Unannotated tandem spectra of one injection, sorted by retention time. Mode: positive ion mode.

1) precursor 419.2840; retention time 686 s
#m/e  Relative (%)
137.055  30
162.134  29
237.155  50
241.172  59
253.074  40
279.163  27
288.115  25
289.039  46
321.256  30
339.053  40
379.177  25
379.219  100
379.233  30
392.204  25

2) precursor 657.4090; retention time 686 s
#m/e  Relative (%)
81.036  10
157.991  11
175.139  8
184.080  26
236.169  22
247.150  15
251.107  8
251.248  7
283.182  14
482.389  9
490.250  13
573.421  7
613.495  10
657.412  100

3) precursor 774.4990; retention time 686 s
#m/e  Relative (%)
117.089  5
134.093  4
299.140  3
390.330  3
429.321  3
526.148  4
534.802  4
538.181  4
585.398  3
678.069  4
695.355  6
695.585  3
732.467  11
774.503  100

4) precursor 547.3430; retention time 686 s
#m/e  Relative (%)
546.402  1
547.364  100
547.424  1
547.452  1
547.514  1

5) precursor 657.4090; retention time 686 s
#m/e  Relative (%)
184.073  100
184.084  24
207.075  45
360.168  12
380.259  16
396.236  18
403.258  31
437.252  13
517.304  13
571.302  15
589.127  14
616.310  12
636.065  39
647.347  20

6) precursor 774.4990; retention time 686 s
#m/e  Relative (%)
89.060  2
185.184  3
229.143  2
244.128  2
342.301  2
375.322  3
403.347  2
464.558  2
614.361  2
665.441  9
702.415  2
703.553  3
757.596  2
774.495  100

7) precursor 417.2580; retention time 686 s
#m/e  Relative (%)
111.009  16
129.020  100
139.004  15
185.084  26

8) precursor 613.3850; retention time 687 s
#m/e  Relative (%)
133.080  72
133.091  37
159.140  30
175.141  39
179.070  33
265.169  48
320.002  32
415.266  100
494.181  39
502.994  36
554.292  49
575.238  51
594.412  47
606.363  37

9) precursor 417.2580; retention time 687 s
#m/e  Relative (%)
111.008  10
111.014  4
129.019  100
130.023  5
139.002  12
185.075  10
185.084  24
186.086  4
377.249  3

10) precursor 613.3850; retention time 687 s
#m/e  Relative (%)
177.114  71
186.124  44
335.212  41
370.300  32
415.257  47
429.350  39
459.301  39
463.698  41
474.359  40
524.723  32
526.343  35
573.824  36
586.342  32
613.376  100

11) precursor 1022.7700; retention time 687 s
#m/e  Relative (%)
117.092  38
175.134  11
233.177  12
349.261  11
407.304  8
465.372  4
563.450  4
599.472  5
818.137  3
952.466  5
1005.705  10
1005.724  5
1006.743  7
1022.763  100

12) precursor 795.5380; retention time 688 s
#m/e  Relative (%)
189.129  2
416.170  2
496.972  2
509.860  2
510.245  4
569.185  2
685.330  4
714.957  7
718.474  2
750.333  3
771.525  2
772.963  3
781.340  3
795.545  100

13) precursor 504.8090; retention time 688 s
#m/e  Relative (%)
207.021  32
312.933  23
333.281  45
340.929  58
343.204  27
378.788  100
379.280  31
391.235  48
400.987  51
406.329  23
419.316  23
435.306  29
459.228  24
461.315  31

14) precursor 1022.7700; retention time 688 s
#m/e  Relative (%)
101.103  3
117.089  13
157.119  3
175.136  13
291.220  4
349.260  3
407.300  2
465.352  3
466.350  2
501.853  2
505.373  2
958.266  3
1006.715  3
1022.759  100

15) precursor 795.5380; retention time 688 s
#m/e  Relative (%)
165.090  1
326.135  2
333.233  1
473.166  1
546.185  2
552.291  3
564.441  1
581.323  1
627.064  1
633.492  2
647.858  2
709.118  2
729.522  1
795.549  100

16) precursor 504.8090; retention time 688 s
#m/e  Relative (%)
79.053  42
149.059  50
158.964  48
161.143  81
181.165  47
207.026  100
246.172  66
257.155  44
259.073  53
377.968  40
418.269  45
429.226  60
464.297  73
487.315  55

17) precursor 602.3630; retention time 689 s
#m/e  Relative (%)
117.096  53
321.214  65
322.266  65
343.234  96
349.281  67
389.259  47
461.253  53
504.324  47
508.319  100
511.812  64
559.420  49
566.683  53
577.035  64
587.033  56

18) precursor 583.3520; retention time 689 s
#m/e  Relative (%)
89.058  58
89.067  54
133.091  100
199.040  43
247.142  28
362.769  32
457.800  25
462.266  43
496.581  31
502.301  26
543.373  47
547.360  54
571.187  27
575.908  25

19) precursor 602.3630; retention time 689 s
#m/e  Relative (%)
207.136  47
260.224  43
275.078  68
355.195  54
373.241  75
390.796  100
425.300  84
505.377  43
529.348  50
554.656  45
559.379  55
561.242  68
584.025  48
585.461  54

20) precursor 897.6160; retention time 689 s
#m/e  Relative (%)
85.065  2
446.265  2
472.058  2
538.816  2
554.212  2
615.453  2
620.398  2
648.420  2
659.032  2
774.823  3
806.688  2
854.341  2
892.214  3
897.624  100

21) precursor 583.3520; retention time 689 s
#m/e  Relative (%)
89.061  43
173.102  25
177.118  42
178.980  40
313.286  39
357.157  42
363.348  39
417.245  36
501.037  26
538.831  59
539.375  44
542.277  33
543.370  32
572.678  100

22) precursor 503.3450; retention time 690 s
#m/e  Relative (%)
59.047  27
59.050  54
59.055  36
71.087  31
99.087  25
108.090  30
108.094  83
115.081  24
117.091  100
319.198  23
379.174  27
382.281  27
463.212  22
463.246  37

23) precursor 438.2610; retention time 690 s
#m/e  Relative (%)
133.088  33
155.993  33
195.124  33
220.178  56
262.934  38
295.166  42
310.246  43
381.015  38
390.252  58
397.199  60
397.251  76
397.269  53
398.163  53
398.194  100

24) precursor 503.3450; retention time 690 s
#m/e  Relative (%)
59.048  28
117.084  62
117.095  100
163.082  32
168.040  31
175.133  58
175.140  61
176.139  60
292.164  39
310.232  28
387.206  28
416.249  29
463.248  30
463.360  36

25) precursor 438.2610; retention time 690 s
#m/e  Relative (%)
133.100  42
143.094  60
187.016  86
235.186  47
259.101  42
306.241  42
313.160  51
326.145  49
327.158  51
355.915  63
356.233  46
361.313  70
392.318  46
397.250  100

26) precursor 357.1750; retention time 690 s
#m/e  Relative (%)
111.086  89
121.098  50
212.874  48
219.150  100
247.240  88
256.875  61
258.989  48
284.162  50
303.257  80
316.228  52
316.272  54
324.199  77
340.227  55
340.240  91

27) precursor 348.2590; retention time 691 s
#m/e  Relative (%)
90.093  100
107.087  16
117.069  25
137.128  17
137.137  41
145.106  33
149.048  10
149.135  11
151.078  10
159.121  15
163.054  13
177.072  11
178.980  12
189.072  12

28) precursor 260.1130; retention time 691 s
#m/e  Relative (%)
121.103  6
150.964  7
178.964  6
201.034  12
203.095  6
216.180  6
219.071  7
230.090  8
230.097  10
244.113  6
245.108  18
245.121  100
246.126  48
258.238  6

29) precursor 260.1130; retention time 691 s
#m/e  Relative (%)
103.055  7
137.115  16
141.012  10
143.092  8
170.083  8
171.112  8
174.134  9
199.159  9
230.106  13
231.109  17
245.119  69
245.129  100
246.126  13
258.126  16

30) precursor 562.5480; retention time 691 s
#m/e  Relative (%)
117.090  6
149.028  7
281.299  100
282.284  47
282.301  32
310.330  7
311.025  6
397.378  5
445.321  5
451.320  11
478.377  6
522.316  5
526.868  12
545.422  8

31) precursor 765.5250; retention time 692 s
#m/e  Relative (%)
108.953  3
144.079  2
186.130  2
215.156  3
453.119  2
458.269  4
548.008  2
563.597  2
667.927  2
724.370  3
724.949  2
730.964  2
739.956  2
765.531  100

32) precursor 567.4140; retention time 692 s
#m/e  Relative (%)
89.059  100
89.065  68
117.934  49
133.080  40
133.088  39
142.168  87
229.052  39
232.129  43
510.364  41
525.351  93
526.366  37
527.371  36
536.844  100
548.342  68

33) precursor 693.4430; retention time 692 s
#m/e  Relative (%)
156.045  66
221.116  38
234.145  56
283.838  61
337.172  35
423.000  27
443.090  29
443.455  41
447.225  33
479.434  100
558.769  29
625.536  37
629.780  31
649.296  34

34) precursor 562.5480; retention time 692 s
#m/e  Relative (%)
113.066  13
155.110  10
169.139  15
275.035  14
280.168  14
281.293  99
281.309  100
282.255  11
282.277  28
282.299  31
403.413  13
525.846  17
526.366  16
545.428  20

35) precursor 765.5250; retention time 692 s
#m/e  Relative (%)
265.107  5
282.924  5
322.055  10
360.383  11
385.210  6
427.328  4
437.342  5
457.283  10
497.043  5
535.363  7
559.368  7
625.452  4
731.493  5
765.527  100

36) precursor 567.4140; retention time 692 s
#m/e  Relative (%)
89.061  100
111.122  20
131.070  21
220.164  83
241.263  31
372.835  36
373.397  19
431.354  21
446.291  25
477.307  20
485.294  18
519.329  22
527.312  28
567.411  18

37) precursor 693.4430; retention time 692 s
#m/e  Relative (%)
109.057  22
210.974  25
259.154  23
373.219  34
415.886  24
425.405  23
544.107  36
585.985  22
608.306  22
610.767  25
632.974  34
640.328  100
676.402  24
677.487  31

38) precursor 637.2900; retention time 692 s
#m/e  Relative (%)
525.183  16
526.187  4
581.242  100
582.248  25

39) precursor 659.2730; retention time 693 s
#m/e  Relative (%)
85.105  48
87.038  54
178.123  58
301.080  88
335.215  66
354.984  48
365.716  54
408.042  56
415.260  72
494.860  58
597.385  100
614.340  50
631.412  54
637.714  64

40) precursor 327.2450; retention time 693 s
#m/e  Relative (%)
87.032  36
95.086  92
97.098  44
109.029  82
123.116  69
133.100  47
143.091  28
147.083  28
193.108  45
212.142  30
218.099  100
244.988  30
277.298  33
293.137  31

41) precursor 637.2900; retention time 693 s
#m/e  Relative (%)
525.182  14
581.243  100
582.245  24

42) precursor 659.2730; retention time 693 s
#m/e  Relative (%)
276.196  27
294.173  32
315.191  24
350.955  29
375.258  76
418.147  28
487.256  34
504.329  32
555.405  29
602.361  100
621.415  45
637.382  93
641.345  27
642.356  27

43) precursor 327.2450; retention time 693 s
#m/e  Relative (%)
95.086  26
109.102  100
123.115  44
125.133  28
189.132  28
203.119  78
215.147  37
239.088  26
243.193  51
246.130  30
246.188  48
264.264  33
290.881  26
309.276  75

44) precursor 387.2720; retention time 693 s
#m/e  Relative (%)
71.089  25
79.059  29
147.117  23
150.047  22
150.059  20
176.058  36
177.064  23
190.075  20
211.095  22
229.132  49
238.974  22
251.157  44
331.222  100
332.181  24

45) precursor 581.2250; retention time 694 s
#m/e  Relative (%)
337.020  7
337.047  7
358.280  8
393.088  12
393.105  8
398.408  8
469.120  8
485.289  6
525.187  100
526.175  9
526.192  11
545.831  7
563.181  9
581.228  24

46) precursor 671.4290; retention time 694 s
#m/e  Relative (%)
133.104  11
221.130  4
296.946  6
313.162  5
385.183  5
408.810  4
417.904  8
492.038  4
545.316  4
545.659  7
629.132  4
631.245  5
656.086  5
671.426  100

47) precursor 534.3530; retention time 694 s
#m/e  Relative (%)
159.119  33
175.132  38
199.045  30
216.141  31
217.045  35
250.143  100
306.171  30
308.312  37
375.242  32
414.853  36
439.328  36
445.357  74
471.345  44
490.408  42

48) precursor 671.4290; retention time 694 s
#m/e  Relative (%)
103.073  32
133.089  40
165.108  72
228.167  35
291.219  100
359.338  56
389.333  59
392.015  37
409.170  49
459.293  55
496.812  33
553.977  32
654.376  37
656.392  43

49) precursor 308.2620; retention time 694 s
#m/e  Relative (%)
80.948  71
98.064  40
125.063  55
127.055  48
137.127  43
156.089  50
183.117  41
184.892  47
191.085  45
197.128  40
211.111  100
226.212  53
253.246  90
263.137  45

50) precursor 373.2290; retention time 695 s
#m/e  Relative (%)
67.051  41
93.070  41
123.117  35
135.030  47
147.123  100
164.154  37
173.876  42
207.050  37
226.085  58
262.168  52
271.154  46
337.296  41
345.195  44
373.226  48

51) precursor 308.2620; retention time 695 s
#m/e  Relative (%)
95.087  26
98.987  26
98.994  100
123.120  43
152.115  26
170.097  27
196.171  42
208.113  37
238.209  28
251.170  27
252.107  29
253.132  70
264.136  30
267.072  30

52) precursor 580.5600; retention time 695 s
#m/e  Relative (%)
153.022  5
165.114  10
217.081  5
253.103  5
282.281  100
283.271  14
283.285  13
299.297  12
537.383  5
540.322  7
559.359  7
562.579  7
563.549  11
564.572  8

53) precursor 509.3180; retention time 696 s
#m/e  Relative (%)
133.101  28
149.143  32
161.131  34
197.082  100
215.052  28
265.143  28
340.230  30
387.136  34
417.057  28
450.762  47
451.284  65
465.328  27
468.269  26
469.301  34

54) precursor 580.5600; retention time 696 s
#m/e  Relative (%)
89.058  6
142.943  7
282.277  100
282.291  14
299.309  7
342.352  6
369.188  7
412.405  7
531.417  6
553.358  6
562.567  8
563.549  12
563.575  6
564.546  11

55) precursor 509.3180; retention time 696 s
#m/e  Relative (%)
123.120  33
125.092  34
159.038  32
197.085  54
199.004  32
203.087  38
231.162  33
287.166  41
305.199  38
356.031  34
428.215  33
453.120  31
469.327  100
469.340  40

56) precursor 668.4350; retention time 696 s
#m/e  Relative (%)
86.100  6
196.136  43
210.149  100
214.144  25
228.156  32
228.169  17
229.163  9
229.176  7
441.300  24
499.028  6
541.352  43
541.367  14
542.352  8
668.431  14

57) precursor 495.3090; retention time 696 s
#m/e  Relative (%)
109.105  35
172.043  29
254.150  26
270.166  23
293.098  22
317.159  26
359.223  45
359.235  30
449.181  34
455.227  23
455.267  49
455.316  27
455.336  23
495.307  100

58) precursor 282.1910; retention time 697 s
#m/e  Relative (%)
134.097  100
135.101  7
210.134  4
211.137  20

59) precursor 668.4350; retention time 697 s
#m/e  Relative (%)
100.113  4
196.136  37
210.149  100
211.153  12
214.143  26
228.160  35
286.183  6
314.197  4
441.301  11
541.356  11
542.354  5
555.369  5
556.370  14
640.452  3

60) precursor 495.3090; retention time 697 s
#m/e  Relative (%)
133.083  49
141.097  29
209.076  31
225.071  32
234.203  30
256.083  32
259.130  34
287.181  50
359.217  100
360.203  40
413.209  87
427.206  39
455.310  41
456.319  48

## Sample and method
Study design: Root exudates of about 19 cover crop species were profiled by untapped LC-MS/MS in data-dependent acquisition mode. Each species has about three replicates, alongside pooled QC and blank samples. The design supports comparing exudate profiles between species.
Preparation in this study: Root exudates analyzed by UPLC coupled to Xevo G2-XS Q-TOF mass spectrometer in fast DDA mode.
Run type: pooled QC
Dataset: CoverCrop RootExudates LCMS/MS DDA
